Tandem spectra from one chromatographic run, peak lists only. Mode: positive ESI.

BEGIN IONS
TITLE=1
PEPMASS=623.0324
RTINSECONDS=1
125.9907 5
186.9666 5
227.9213 4
232.9179 6
243.9425 5
248.9788 7
267.9392 6
269.9393 7
289.9417 9
291.9379 8
311.9485 7
316.9454 5
331.9516 14
351.9597 13
393.9717 21
395.9621 6
413.9782 9
415.9730 18
455.9863 19
457.9802 8
475.9958 16
477.9892 40
478.9891 11
540.0053 90
541.0069 11
558.0154 25
602.0217 5
623.0317 100
END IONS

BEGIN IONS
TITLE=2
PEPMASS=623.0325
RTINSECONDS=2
99.9931 5
125.9917 8
245.9364 5
248.9770 6
274.9324 6
287.9450 7
289.9464 10
290.9275 7
311.9491 9
331.9545 9
351.9603 12
373.9605 7
393.9716 18
413.9763 19
415.9732 19
416.9637 6
455.9887 17
475.9937 17
477.9872 47
478.9901 9
493.9997 6
496.0005 7
520.0048 5
540.0062 91
541.0126 19
558.0171 40
559.0192 6
623.0330 100
END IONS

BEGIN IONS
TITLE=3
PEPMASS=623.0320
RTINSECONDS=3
125.9907 6
167.9997 6
186.9666 5
208.9628 6
265.9493 5
287.9453 8
289.9433 9
291.9372 6
311.9467 5
329.9521 5
331.9540 10
333.9430 6
351.9596 8
373.9630 5
375.9644 4
391.9689 5
393.9713 19
413.9764 12
415.9703 14
435.9804 5
455.9863 18
457.9794 4
475.9950 17
477.9908 24
540.0053 94
541.0084 15
558.0150 27
623.0319 100
END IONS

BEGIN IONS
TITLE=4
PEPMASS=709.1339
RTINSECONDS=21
88.1112 12
540.0100 5
622.0280 100
622.1074 6
623.0268 17
624.0289 3
END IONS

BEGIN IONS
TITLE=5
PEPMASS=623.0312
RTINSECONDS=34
245.9343 6
248.9776 6
266.9869 5
268.9849 7
274.9329 6
289.9435 10
290.9260 6
291.9391 5
331.9553 12
351.9598 7
353.9561 7
371.9761 7
373.9607 9
374.9628 8
393.9724 20
413.9766 18
415.9731 11
455.9850 27
457.9769 9
475.9897 20
477.9883 32
478.9860 7
494.0114 6
540.0060 100
541.0049 17
558.0154 32
559.0157 8
623.0333 98
END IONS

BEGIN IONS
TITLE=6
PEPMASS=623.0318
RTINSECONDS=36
101.9907 5
125.9899 5
269.9328 8
289.9435 7
291.9419 8
292.9220 5
311.9531 6
331.9531 6
333.9500 9
351.9586 10
353.9540 6
371.9648 10
393.9709 17
411.9726 5
413.9772 14
414.9694 5
415.9745 8
455.9852 19
456.0646 5
457.9777 5
475.9930 16
477.9881 40
540.0045 85
541.0062 19
558.0182 35
602.0161 5
610.6965 5
623.0317 100
END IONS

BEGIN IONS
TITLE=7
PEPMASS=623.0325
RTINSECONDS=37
274.9270 5
289.9432 9
291.9372 6
292.9208 5
331.9521 13
333.9525 4
351.9608 8
354.9418 7
373.9546 4
391.9779 6
393.9675 20
395.9697 6
411.9861 5
413.9770 12
415.9707 6
455.9876 11
456.9966 4
475.9958 13
477.0008 5
477.9909 27
478.9883 4
493.9993 5
540.0066 100
541.0093 8
558.0157 25
559.0269 6
602.0255 4
623.0314 92
END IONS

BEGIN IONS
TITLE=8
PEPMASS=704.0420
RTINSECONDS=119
214.8311 10
215.0147 7
345.9241 12
354.7420 9
359.1172 17
413.9420 13
470.7816 8
481.9840 16
482.9665 9
489.9991 12
508.0003 10
515.8216 19
518.9551 13
520.8406 18
526.9603 9
538.8361 12
600.8676 11
624.0026 12
635.0751 13
643.3475 11
644.0057 100
644.1646 11
644.5885 9
645.0258 5
660.7836 8
666.4575 7
END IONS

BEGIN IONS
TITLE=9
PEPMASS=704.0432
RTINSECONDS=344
107.9619 15
151.0092 10
184.0726 34
186.0829 12
195.0391 15
265.1680 12
305.2194 11
415.7477 12
447.8292 12
485.2014 15
519.9518 9
546.8021 12
555.4775 11
563.5226 9
565.0714 11
587.0654 11
600.0298 10
600.9699 11
603.9951 10
616.9861 10
622.0427 9
626.8114 11
644.0103 100
645.0153 9
646.0410 9
648.5108 11
685.4815 13
702.3215 9
END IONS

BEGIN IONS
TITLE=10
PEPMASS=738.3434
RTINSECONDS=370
128.1086 5
140.9734 5
173.1062 4
218.1538 4
277.1380 8
284.1847 4
291.0009 5
296.9689 4
324.1324 4
390.8680 6
437.0959 4
437.1928 100
437.4265 4
438.1955 23
438.3418 4
439.2101 5
456.1804 4
473.1786 4
479.2953 4
485.2104 5
548.2396 4
572.4197 4
594.1623 4
606.0783 4
635.0353 4
642.9747 4
644.0841 4
667.4896 4
END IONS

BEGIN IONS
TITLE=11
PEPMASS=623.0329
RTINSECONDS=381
105.9923 6
161.1128 6
164.9249 6
185.9449 8
278.8750 7
287.9528 6
307.9661 8
311.9497 10
331.9539 16
351.9611 17
352.9389 8
393.9678 15
396.9454 7
413.9789 14
415.8786 6
415.9774 29
455.9892 22
457.9848 13
475.9962 22
477.9886 38
478.9756 9
511.9738 6
519.9932 6
540.0065 97
541.0021 15
542.0065 7
558.0204 37
623.0325 100
END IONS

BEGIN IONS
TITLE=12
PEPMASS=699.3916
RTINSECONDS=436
87.0349 4
125.0015 4
127.0332 4
168.9133 6
184.0725 26
185.0812 4
200.0600 5
211.1302 10
292.8998 5
309.1638 5
315.1045 23
316.1063 7
333.1150 9
357.1864 5
406.7988 4
407.2785 42
408.2773 18
503.2429 24
504.2545 5
542.8170 4
553.3339 21
554.3364 10
554.4526 4
556.3405 4
556.3827 4
577.5251 4
605.6482 4
699.3923 100
END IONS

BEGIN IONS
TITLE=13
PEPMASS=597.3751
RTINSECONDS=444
140.0685 4
145.0527 4
153.1249 4
154.1351 4
173.1273 5
174.9683 4
199.0043 5
200.9834 4
229.0504 4
243.1358 5
260.8099 4
279.0477 5
290.0660 5
299.2757 4
301.1393 12
305.1226 4
319.2237 100
319.3582 8
320.1118 5
320.2263 23
321.2415 7
322.2815 5
329.1793 8
389.2038 4
413.1906 5
430.2081 4
593.4556 5
595.3786 22
END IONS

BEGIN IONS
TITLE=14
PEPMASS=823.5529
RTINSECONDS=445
133.0904 6
184.0728 11
192.9214 5
205.0876 4
211.1325 5
264.2692 5
326.8439 5
340.3276 5
357.1871 4
383.2111 4
397.2372 6
417.3833 4
444.9821 5
474.1611 5
480.2405 4
490.1449 4
501.1779 5
527.3169 100
527.3974 7
528.3228 37
529.3296 6
530.3358 5
549.2955 11
549.4834 4
604.0691 5
693.0339 4
739.6018 4
792.0415 5
END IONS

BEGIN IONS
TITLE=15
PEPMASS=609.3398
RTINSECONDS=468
86.0954 6
125.0959 6
184.0712 6
198.8613 4
203.0997 6
212.9794 4
239.2367 4
241.1345 5
264.1626 6
286.9091 4
289.1324 5
310.1747 5
313.1753 4
321.2410 11
343.2235 4
344.2186 5
353.1979 4
363.1787 4
391.1789 5
426.4130 7
467.3792 3
469.3815 4
473.2656 4
539.5153 4
569.2998 4
575.3251 3
588.3191 4
609.3394 100
END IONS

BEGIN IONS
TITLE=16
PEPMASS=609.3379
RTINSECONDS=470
125.0982 9
184.0739 10
185.0759 7
208.1135 11
223.1562 15
225.0995 8
227.2010 12
267.2669 11
285.2550 9
286.7712 11
289.0717 12
300.2429 11
309.2044 15
311.2576 12
321.2582 11
327.1820 12
345.1340 9
355.0834 9
356.8424 11
366.9771 7
386.0026 10
402.1415 9
425.2625 11
442.6832 8
467.3597 9
480.2277 10
607.2983 8
609.3392 100
END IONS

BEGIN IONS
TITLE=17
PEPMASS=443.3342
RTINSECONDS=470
44.9896 11
100.0728 16
103.0920 20
129.0532 10
129.0916 12
133.0790 13
145.0480 12
161.0523 12
163.1479 12
202.1095 10
214.9364 8
229.0686 10
255.0794 9
260.0722 13
264.2628 10
264.9710 8
283.2575 10
284.2685 23
303.1779 11
340.3224 12
341.1864 14
342.3330 11
346.8274 9
378.3123 8
417.3185 14
425.0370 10
441.2289 12
443.3354 100
END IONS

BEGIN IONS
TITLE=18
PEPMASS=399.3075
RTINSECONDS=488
95.0873 20
133.9746 13
159.1179 15
164.9298 14
165.1213 22
184.0701 5
203.1051 18
207.0993 26
236.0586 12
240.0611 11
253.1460 10
264.2657 16
286.1483 20
339.3524 15
343.2120 14
354.2368 17
359.2454 12
397.2922 8
399.3037 100
END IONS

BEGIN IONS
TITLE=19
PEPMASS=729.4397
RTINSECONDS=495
86.0953 9
159.0554 13
184.0760 16
193.1202 10
199.1669 12
203.0742 11
204.0981 10
221.1354 9
286.9731 10
295.1256 9
315.1101 17
428.2394 11
437.2251 9
437.3254 17
438.0193 9
438.3310 10
531.2656 14
531.3599 13
542.4958 9
583.3776 13
584.4008 29
591.5411 16
666.4832 12
685.5343 9
686.9299 11
687.4406 10
726.5555 10
729.4437 100
END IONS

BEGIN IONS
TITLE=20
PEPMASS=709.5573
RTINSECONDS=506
74.9222 6
110.1041 9
135.1185 7
144.1612 7
184.0745 13
185.0840 8
191.0183 7
215.1229 8
233.9897 7
349.2632 7
351.2546 9
353.2664 100
354.2689 31
354.3159 7
361.1889 7
361.3061 7
370.9366 8
371.1664 8
376.3275 7
378.2956 10
379.2817 82
380.2863 10
381.2888 20
497.3362 7
565.5482 7
650.2900 7
707.4516 9
709.5562 7
END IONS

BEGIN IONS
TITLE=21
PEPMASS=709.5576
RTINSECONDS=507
80.9493 9
96.9242 7
109.1023 11
155.0919 7
163.1100 8
184.0743 23
185.0815 7
186.0834 9
216.9258 9
284.0948 6
305.2515 8
351.2567 8
353.0415 8
353.2684 100
353.3226 8
353.3475 9
354.2003 6
354.2736 22
355.2659 10
369.3919 7
379.2816 65
380.1979 7
380.2852 28
425.3490 7
515.1776 7
519.2735 7
707.3898 7
707.5273 7
END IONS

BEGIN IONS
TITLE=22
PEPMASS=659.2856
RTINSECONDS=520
82.9465 11
87.0460 13
95.0892 12
153.0387 10
196.8981 9
218.1597 12
220.0812 9
238.9476 8
243.2875 11
259.0182 10
265.2782 10
283.2873 8
334.3034 10
381.0154 10
387.1473 10
387.1786 9
391.1550 9
399.1528 10
429.1241 9
479.3824 10
484.3657 9
495.2602 13
522.5526 9
540.3787 10
563.2775 11
607.3971 16
640.3060 17
659.2835 100
END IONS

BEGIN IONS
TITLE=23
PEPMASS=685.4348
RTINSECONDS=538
101.0755 10
161.0851 9
167.0661 8
169.0943 8
184.0727 33
191.0622 8
192.1299 8
206.1538 10
234.1783 13
238.9694 8
250.1789 15
285.1879 8
293.1075 8
298.1592 8
301.2069 9
302.2108 11
353.2914 9
366.3033 10
401.7987 8
407.3364 8
419.4003 11
522.4987 10
542.4885 8
609.4115 8
642.4767 9
647.3431 8
667.5110 9
685.4348 100
END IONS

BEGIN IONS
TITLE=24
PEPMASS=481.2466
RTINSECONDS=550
123.0410 10
151.0484 12
181.1590 10
189.0231 12
193.1559 11
200.0374 9
228.2386 13
252.9152 9
260.8033 12
271.1544 10
275.0867 11
276.0899 12
279.2035 14
283.2538 11
306.1649 10
349.1446 14
425.1785 15
427.1908 13
438.2978 10
441.3021 19
442.3034 11
443.1930 23
443.2516 13
447.3667 13
467.3204 11
479.3562 16
479.3997 12
481.2478 100
END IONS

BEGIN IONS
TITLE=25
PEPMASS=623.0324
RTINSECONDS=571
87.0449 7
206.9752 8
227.9926 6
243.9392 8
248.9812 8
289.9457 6
291.9389 7
331.9487 6
349.9611 10
352.9496 6
374.0278 6
391.9746 6
393.9669 14
395.9640 6
396.3620 6
411.9767 7
413.9861 12
415.9702 14
416.9585 9
455.9837 23
457.9830 7
475.9904 12
477.9908 24
540.0066 63
541.0090 11
558.0190 44
559.0275 6
623.0342 100
END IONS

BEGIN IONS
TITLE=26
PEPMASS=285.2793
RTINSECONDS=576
104.0527 7
115.0604 6
118.0654 12
124.0885 6
129.0531 9
130.0613 7
132.0398 15
146.0613 16
147.0660 17
148.0729 8
160.0774 6
172.0904 6
174.0518 6
174.0911 8
175.0623 100
176.0660 10
176.1033 7
185.0757 6
186.0543 69
187.0543 21
188.0704 33
189.0774 18
200.0684 7
201.0723 14
202.0870 14
212.0954 7
212.1186 6
244.1410 6
END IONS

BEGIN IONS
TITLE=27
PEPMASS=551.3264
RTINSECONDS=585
91.0545 5
123.1205 4
132.0992 4
190.9000 3
213.1123 4
225.1112 4
225.9441 4
250.2525 3
252.2656 8
255.1014 3
264.2012 4
264.2661 16
273.1714 4
282.2733 4
282.8125 4
283.2827 4
284.1747 3
292.8488 4
296.2878 3
305.1433 3
385.1943 3
391.2260 4
454.9799 4
460.1889 3
477.3001 3
486.7181 3
534.5078 4
551.3250 100
END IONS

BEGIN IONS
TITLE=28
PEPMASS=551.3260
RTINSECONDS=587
87.0423 10
107.0839 10
121.0996 12
126.0895 10
133.0904 9
204.1350 10
206.1993 11
211.1296 12
238.1219 12
248.1455 9
252.2693 10
264.2663 55
264.3047 13
266.2927 9
270.2813 13
283.2829 10
299.3582 9
305.1364 11
381.2581 10
382.2709 10
436.2986 10
460.4235 10
471.3258 10
494.1933 11
494.7989 11
533.5616 10
549.3856 10
551.3275 100
END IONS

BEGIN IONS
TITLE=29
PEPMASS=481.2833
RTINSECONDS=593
133.0811 9
182.8916 8
197.0822 13
199.1695 11
221.1174 8
229.1525 7
236.0556 11
241.1527 11
242.8442 8
250.1484 12
253.1333 9
256.2677 8
307.1988 14
310.1989 7
335.2089 10
337.8089 8
341.3181 9
348.1720 9
372.1699 12
410.3343 10
436.2982 11
438.2145 12
441.8506 8
463.3966 8
478.3122 8
479.2038 10
479.3213 7
481.2791 100
END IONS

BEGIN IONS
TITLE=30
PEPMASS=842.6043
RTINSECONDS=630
115.0787 14
117.0895 42
118.0931 21
139.1314 12
175.1334 33
177.1204 13
184.0729 14
186.1236 100
214.1384 13
233.1758 43
244.1635 25
245.1640 14
264.1851 17
271.2069 13
273.1820 17
384.3822 13
394.7410 17
407.3015 14
584.2661 15
617.5155 15
682.4980 13
682.6293 25
684.6471 18
687.0235 13
687.3466 14
749.6149 13
838.6550 14
840.6380 25
END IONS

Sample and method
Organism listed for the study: Homo sapiens
Instrument: maXis
Preparation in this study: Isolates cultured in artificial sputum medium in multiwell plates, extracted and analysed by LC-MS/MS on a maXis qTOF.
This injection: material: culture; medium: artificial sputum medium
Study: CF Strains ASM Media
MassIVE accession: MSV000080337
